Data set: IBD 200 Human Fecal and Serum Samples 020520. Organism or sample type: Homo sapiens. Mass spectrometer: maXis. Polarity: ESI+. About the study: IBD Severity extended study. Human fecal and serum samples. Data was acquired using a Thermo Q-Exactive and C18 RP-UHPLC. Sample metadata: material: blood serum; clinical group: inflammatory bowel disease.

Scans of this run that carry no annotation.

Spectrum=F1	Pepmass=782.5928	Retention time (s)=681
peak,mass,Rel. Int.
1,780.526,6
2,779.547,7
3,721.488,4
4,666.514,7
5,665.517,9
6,663.444,4
7,607.382,12
8,598.487,6
9,590.486,6
10,425.217,4
11,354.989,4
12,295.158,4
13,235.126,5
14,216.925,4
15,207.098,4
16,184.073,100
17,124.086,13
18,122.095,5
$$$$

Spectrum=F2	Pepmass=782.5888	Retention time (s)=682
peak,mass,Rel. Int.
1,780.557,6
2,724.522,5
3,647.013,4
4,615.488,6
5,607.397,4
6,597.471,4
7,501.456,4
8,262.200,4
9,216.925,7
10,193.083,5
11,185.075,7
12,184.072,100
13,146.981,6
14,124.085,21
15,122.097,9
$$$$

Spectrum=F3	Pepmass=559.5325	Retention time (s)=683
peak,mass,Rel. Int.
1,557.484,100
2,557.377,49
3,519.253,57
4,505.191,52
5,289.097,52
6,235.126,51
7,216.924,57
8,197.079,71
9,123.039,57
$$$$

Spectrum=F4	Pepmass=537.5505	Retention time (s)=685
peak,mass,Rel. Int.
1,535.284,4
2,333.155,3
3,327.332,3
4,311.140,3
5,300.309,3
6,299.304,14
7,295.142,3
8,283.279,20
9,282.279,100
10,281.294,13
11,267.094,3
12,251.123,5
13,249.107,5
14,235.129,3
15,181.084,5
16,179.104,4
17,179.067,4
18,123.042,3
$$$$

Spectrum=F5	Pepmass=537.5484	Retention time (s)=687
peak,mass,Rel. Int.
1,535.300,3
2,403.308,2
3,300.307,6
4,299.304,26
5,283.281,23
6,282.279,100
7,281.292,17
8,279.113,2
9,237.110,4
10,221.114,2
11,209.080,3
12,193.082,5
13,181.084,2
14,177.088,3
15,169.045,2
16,123.040,3
$$$$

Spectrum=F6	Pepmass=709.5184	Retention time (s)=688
peak,mass,Rel. Int.
1,707.479,4
2,643.517,13
3,642.519,52
4,641.513,100
5,641.382,3
6,401.141,2
7,352.171,2
8,351.178,3
9,335.139,2
10,295.147,3
11,177.089,3
12,90.976,6
13,80.948,2
14,64.976,2
$$$$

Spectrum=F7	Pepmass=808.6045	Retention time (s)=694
peak,mass,Rel. Int.
1,805.564,5
2,804.575,6
3,750.507,8
4,749.513,15
5,746.476,9
6,745.472,6
7,642.515,5
8,641.504,20
9,626.517,8
10,625.516,18
11,623.501,9
12,622.491,7
13,621.483,6
14,472.963,5
15,465.243,6
16,191.027,5
17,184.072,100
18,146.980,22
$$$$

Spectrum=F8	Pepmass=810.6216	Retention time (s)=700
peak,mass,Rel. Int.
1,808.580,49
2,751.531,7
3,750.504,8
4,749.512,19
5,641.510,7
6,626.528,11
7,625.515,10
8,604.561,5
9,603.549,7
10,445.147,5
11,423.244,6
12,337.158,6
13,297.145,6
14,226.948,6
15,185.074,11
16,184.072,100
17,147.989,5
18,146.979,15
$$$$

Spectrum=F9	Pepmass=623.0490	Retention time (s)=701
peak,mass,Rel. Int.
1,621.547,11
2,586.565,11
3,558.014,19
4,541.011,21
5,540.005,100
6,477.989,34
7,393.974,11
8,324.154,16
9,323.152,10
10,288.927,10
11,282.315,17
12,282.276,14
13,265.275,35
14,264.264,57
15,252.263,15
16,252.126,10
17,236.233,21
18,123.043,11
$$$$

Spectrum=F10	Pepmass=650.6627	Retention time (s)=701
peak,mass,Rel. Int.
1,648.428,5
2,614.618,4
3,420.250,5
4,393.395,5
5,351.174,5
6,293.140,6
7,282.275,26
8,273.150,4
9,266.273,8
10,265.269,26
11,264.268,100
12,252.269,8
13,237.105,6
14,223.089,6
15,193.081,6
$$$$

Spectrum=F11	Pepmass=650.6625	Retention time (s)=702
peak,mass,Rel. Int.
1,647.475,4
2,647.431,4
3,435.293,3
4,393.230,3
5,367.168,3
6,283.278,3
7,282.280,11
8,277.137,3
9,265.268,18
10,265.136,3
11,264.267,100
12,252.265,6
13,252.096,3
14,251.129,4
15,236.240,3
16,235.130,3
17,179.066,3
18,123.042,3
$$$$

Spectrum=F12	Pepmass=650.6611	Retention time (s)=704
peak,mass,Rel. Int.
1,648.454,4
2,647.443,3
3,632.638,3
4,614.622,4
5,519.252,3
6,314.951,3
7,282.280,25
8,266.271,3
9,265.272,19
10,264.267,100
11,252.268,14
12,163.071,4
13,121.060,3
$$$$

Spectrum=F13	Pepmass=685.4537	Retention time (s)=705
peak,mass,Rel. Int.
1,683.624,71
2,683.461,67
3,682.368,69
4,404.326,70
5,397.181,72
6,251.127,71
7,237.116,59
8,226.949,100
9,181.082,62
10,64.976,88
$$$$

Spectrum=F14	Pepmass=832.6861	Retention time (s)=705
peak,mass,Rel. Int.
1,830.573,26
2,829.668,17
3,775.514,18
4,774.508,23
5,773.511,100
6,650.511,17
7,649.515,72
8,648.511,29
9,647.507,29
10,381.194,16
11,184.071,29
12,146.981,43
$$$$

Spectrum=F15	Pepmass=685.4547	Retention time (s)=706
peak,mass,Rel. Int.
1,683.625,100
2,365.143,53
3,315.194,58
4,271.116,54
5,181.077,63
6,158.965,62
7,137.055,93
8,123.044,84
9,90.978,50
$$$$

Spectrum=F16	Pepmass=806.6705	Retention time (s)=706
peak,mass,Rel. Int.
1,804.547,13
2,750.510,14
3,749.511,11
4,745.468,14
5,673.620,8
6,672.637,8
7,670.619,6
8,627.545,6
9,626.517,7
10,625.512,8
11,622.483,8
12,621.481,16
13,604.530,5
14,438.277,5
15,282.281,6
16,264.268,12
17,184.072,100
18,146.980,15
$$$$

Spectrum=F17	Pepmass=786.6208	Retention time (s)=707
peak,mass,Rel. Int.
1,783.726,6
2,782.564,6
3,766.662,5
4,607.398,4
5,601.510,5
6,264.271,15
7,185.076,11
8,184.071,100
$$$$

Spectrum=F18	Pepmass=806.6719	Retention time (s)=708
peak,mass,Rel. Int.
1,804.544,18
2,749.515,18
3,747.488,12
4,746.475,7
5,745.479,22
6,742.978,8
7,673.624,12
8,672.624,22
9,669.354,7
10,625.513,28
11,623.508,10
12,621.482,14
13,603.530,7
14,301.099,8
15,185.073,8
16,184.071,100
17,146.980,26
18,125.004,7
$$$$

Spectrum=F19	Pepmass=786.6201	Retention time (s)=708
peak,mass,Rel. Int.
1,784.638,5
2,724.500,4
3,664.452,5
4,283.109,5
5,282.279,5
6,264.268,8
7,237.110,6
8,185.076,14
9,184.071,100
10,124.085,12
$$$$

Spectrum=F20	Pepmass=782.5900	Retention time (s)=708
peak,mass,Rel. Int.
1,780.526,7
2,779.535,5
3,767.652,5
4,723.498,7
5,597.482,5
6,462.871,5
7,440.228,6
8,403.290,9
9,385.182,5
10,366.151,6
11,277.183,5
12,264.271,10
13,226.948,5
14,195.101,5
15,184.071,100
16,125.000,8
17,122.096,7
$$$$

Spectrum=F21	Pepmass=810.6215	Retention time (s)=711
peak,mass,Rel. Int.
1,808.586,44
2,807.651,24
3,806.656,29
4,750.510,5
5,749.506,19
6,673.633,5
7,672.626,24
8,670.627,5
9,626.517,8
10,625.524,6
11,623.501,5
12,226.958,4
13,185.072,7
14,184.072,100
15,146.979,13
16,125.000,5
$$$$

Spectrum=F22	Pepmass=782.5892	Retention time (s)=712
peak,mass,Rel. Int.
1,780.557,11
2,780.506,8
3,723.470,6
4,410.234,7
5,367.183,7
6,351.170,7
7,251.125,5
8,247.168,6
9,197.087,8
10,184.073,100
$$$$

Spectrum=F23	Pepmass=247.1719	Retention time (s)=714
peak,mass,Rel. Int.
1,165.111,11
2,148.087,19
3,125.088,15
4,124.086,100
5,107.060,15
6,83.057,11
7,59.941,4
$$$$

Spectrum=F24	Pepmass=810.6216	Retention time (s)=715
peak,mass,Rel. Int.
1,808.584,26
2,750.550,4
3,750.498,3
4,749.505,13
5,673.630,3
6,672.631,7
7,626.505,4
8,625.514,12
9,451.201,3
10,425.209,3
11,210.082,3
12,185.077,9
13,184.072,100
14,146.980,11
$$$$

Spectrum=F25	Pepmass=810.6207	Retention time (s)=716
peak,mass,Rel. Int.
1,808.581,22
2,752.534,3
3,751.514,3
4,750.516,10
5,749.507,9
6,673.643,2
7,672.632,3
8,626.521,4
9,625.517,9
10,603.533,3
11,538.983,2
12,385.183,2
13,319.152,2
14,226.949,3
15,185.076,6
16,184.072,100
17,146.977,4
$$$$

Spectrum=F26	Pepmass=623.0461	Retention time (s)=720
peak,mass,Rel. Int.
1,541.010,18
2,540.006,100
3,478.975,13
4,477.989,49
5,475.991,29
6,456.006,11
7,415.975,15
8,393.967,13
9,367.161,11
10,351.152,11
11,331.951,13
12,323.141,19
13,307.139,16
14,290.924,16
15,266.993,11
16,253.108,11
17,123.037,15
18,107.965,12
$$$$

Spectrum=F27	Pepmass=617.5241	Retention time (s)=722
peak,mass,Rel. Int.
1,615.583,100
2,615.318,23
3,558.011,40
4,540.003,52
5,477.990,26
6,475.992,17
7,455.987,23
8,415.973,17
9,392.277,15
10,351.951,17
11,295.153,14
12,223.094,15
13,221.110,13
$$$$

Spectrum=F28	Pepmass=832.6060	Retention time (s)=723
peak,mass,Rel. Int.
1,830.566,29
2,776.599,6
3,775.517,20
4,774.512,32
5,773.510,100
6,772.495,6
7,771.500,18
8,651.530,11
9,650.517,26
10,649.517,78
11,648.510,8
12,647.503,15
13,627.545,6
14,617.509,6
15,526.334,6
16,184.072,26
17,146.981,31
18,86.095,14
$$$$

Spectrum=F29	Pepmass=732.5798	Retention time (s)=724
peak,mass,Rel. Int.
1,618.515,8
2,617.514,13
3,339.284,6
4,226.949,9
5,185.077,11
6,184.072,100
7,90.975,5
$$$$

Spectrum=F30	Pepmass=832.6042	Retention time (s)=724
peak,mass,Rel. Int.
1,830.573,19
2,776.598,10
3,776.556,9
4,775.511,17
5,774.518,27
6,773.509,100
7,772.490,14
8,771.496,11
9,652.603,8
10,651.528,26
11,650.520,45
12,649.517,95
13,648.508,15
14,647.494,24
15,627.535,12
16,184.072,49
17,146.982,54
18,86.096,14
$$$$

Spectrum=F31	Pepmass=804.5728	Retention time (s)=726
peak,mass,Rel. Int.
1,750.578,3
2,750.508,2
3,749.511,5
4,746.490,4
5,745.471,9
6,626.527,4
7,625.515,8
8,622.485,4
9,621.487,8
10,385.272,2
11,185.076,4
12,184.072,100
13,146.981,10
14,86.095,3
$$$$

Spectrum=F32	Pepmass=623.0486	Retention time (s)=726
peak,mass,Rel. Int.
1,559.016,6
2,558.011,22
3,540.005,100
4,477.992,40
5,477.000,5
6,475.996,10
7,457.984,7
8,455.986,13
9,415.966,9
10,413.974,17
11,393.973,25
12,353.965,5
13,351.949,5
14,243.943,6
15,226.952,5
16,216.923,11
17,204.968,5
18,148.983,6
$$$$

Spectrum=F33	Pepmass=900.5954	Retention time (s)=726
peak,mass,Rel. Int.
1,898.656,6
2,838.679,8
3,837.678,10
4,836.669,16
5,835.670,30
6,834.596,19
7,833.585,71
8,832.578,100
9,830.576,19
10,777.591,6
11,776.603,6
12,775.507,5
13,774.513,17
14,773.509,27
15,651.520,6
16,649.522,17
17,527.047,5
18,86.096,6
$$$$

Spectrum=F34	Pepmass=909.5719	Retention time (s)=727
peak,mass,Rel. Int.
1,837.675,2
2,667.534,2
3,651.531,3
4,650.517,9
5,649.516,24
6,628.543,4
7,627.534,14
8,341.304,3
9,284.022,7
10,283.018,100
$$$$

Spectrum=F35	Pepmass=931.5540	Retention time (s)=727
peak,mass,Rel. Int.
1,929.505,4
2,808.574,3
3,805.556,3
4,804.557,4
5,794.582,2
6,627.534,4
7,485.199,2
8,430.930,2
9,305.001,7
10,287.993,6
11,286.989,100
12,283.017,8
13,226.948,2
$$$$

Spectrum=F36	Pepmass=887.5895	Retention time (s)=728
peak,mass,Rel. Int.
1,885.550,5
2,883.518,3
3,832.589,5
4,821.641,2
5,630.549,5
6,629.545,17
7,628.537,41
8,627.534,100
9,625.515,4
10,395.321,3
11,343.308,3
12,342.304,4
13,341.303,35
14,283.018,13
15,269.233,3
16,226.951,2
17,203.178,5
18,175.150,2
$$$$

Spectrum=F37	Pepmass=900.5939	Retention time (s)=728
peak,mass,Rel. Int.
1,836.673,11
2,835.669,19
3,834.588,23
4,833.585,56
5,832.584,100
6,831.571,14
7,830.569,14
8,776.580,6
9,775.513,6
10,774.508,10
11,773.502,23
12,772.490,6
13,649.515,7
14,628.541,5
15,498.900,5
16,286.990,12
17,283.016,5
18,226.947,8
$$$$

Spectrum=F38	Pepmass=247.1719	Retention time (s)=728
peak,mass,Rel. Int.
1,165.112,2
2,148.086,14
3,125.088,6
4,124.086,100
5,107.059,11
6,83.059,8
7,66.033,5
$$$$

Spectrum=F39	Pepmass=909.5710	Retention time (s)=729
peak,mass,Rel. Int.
1,907.529,3
2,667.525,2
3,651.527,3
4,650.519,9
5,649.518,24
6,628.537,6
7,627.534,12
8,566.888,2
9,498.902,4
10,430.911,7
11,362.926,6
12,341.305,3
13,285.020,2
14,284.022,6
15,283.018,100
16,226.950,7
$$$$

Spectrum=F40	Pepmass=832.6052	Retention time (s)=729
peak,mass,Rel. Int.
1,830.568,17
2,777.595,10
3,776.594,25
4,775.519,21
5,774.511,33
6,773.510,97
7,771.492,11
8,652.606,13
9,651.532,11
10,650.519,45
11,649.515,100
12,647.503,15
13,627.536,13
14,430.913,9
15,226.950,27
16,184.072,24
17,146.981,43
18,86.095,17
$$$$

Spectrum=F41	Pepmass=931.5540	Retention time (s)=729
peak,mass,Rel. Int.
1,929.508,7
2,832.592,6
3,794.559,7
4,725.556,5
5,702.858,5
6,592.810,6
7,566.889,4
8,524.821,8
9,498.903,4
10,362.927,9
11,336.923,4
12,304.997,7
13,287.989,6
14,286.990,100
15,283.018,17
16,268.984,4
17,226.950,22
18,158.964,8
$$$$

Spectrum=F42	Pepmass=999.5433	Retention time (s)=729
peak,mass,Rel. Int.
1,934.553,6
2,933.533,22
3,932.535,50
4,931.529,100
5,833.589,6
6,832.586,4
7,794.554,3
8,702.867,3
9,634.866,3
10,592.811,4
11,566.882,6
12,430.916,12
13,362.928,4
14,336.916,3
15,326.976,4
16,308.969,7
17,286.988,5
18,226.949,14
$$$$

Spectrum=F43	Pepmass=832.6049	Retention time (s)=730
peak,mass,Rel. Int.
1,830.563,15
2,777.600,12
3,776.595,27
4,775.517,16
5,774.511,49
6,773.509,82
7,771.488,12
8,652.605,14
9,651.531,11
10,650.518,51
11,649.518,100
12,627.536,9
13,430.912,10
14,362.925,9
15,226.951,22
16,184.073,33
17,146.981,50
18,86.096,12
$$$$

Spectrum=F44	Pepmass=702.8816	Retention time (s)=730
peak,mass,Rel. Int.
1,430.916,9
2,362.927,10
3,296.872,2
4,294.937,5
5,259.809,2
6,227.950,3
7,226.950,100
8,185.074,4
9,184.073,41
10,158.961,13
11,146.980,4
12,90.976,5
$$$$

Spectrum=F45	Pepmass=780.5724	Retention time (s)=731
peak,mass,Rel. Int.
1,724.498,2
2,723.489,5
3,722.535,4
4,722.478,7
5,721.476,18
6,599.499,4
7,598.547,2
8,598.488,6
9,597.484,11
10,575.497,5
11,216.922,3
12,185.076,5
13,184.072,100
14,146.980,10
15,86.096,4
$$$$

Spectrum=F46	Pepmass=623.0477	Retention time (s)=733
peak,mass,Rel. Int.
1,558.015,25
2,541.004,8
3,540.008,100
4,478.991,7
5,477.988,36
6,475.996,13
7,457.980,7
8,455.986,16
9,415.971,20
10,413.981,11
11,393.968,17
12,331.952,9
13,290.925,5
14,269.941,5
$$$$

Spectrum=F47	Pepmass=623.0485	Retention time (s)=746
peak,mass,Rel. Int.
1,558.015,35
2,541.008,11
3,540.007,100
4,478.986,6
5,477.989,37
6,475.992,17
7,455.988,17
8,415.973,15
9,413.979,14
10,395.964,5
11,393.970,22
12,353.954,6
13,351.959,8
14,331.952,8
15,289.941,7
$$$$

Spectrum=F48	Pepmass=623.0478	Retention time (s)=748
peak,mass,Rel. Int.
1,558.018,41
2,541.010,13
3,540.006,100
4,477.987,37
5,475.994,23
6,457.981,6
7,455.988,17
8,415.972,12
9,413.976,16
10,393.972,18
11,353.958,5
12,351.961,7
13,331.951,11
14,290.929,5
15,289.943,5
$$$$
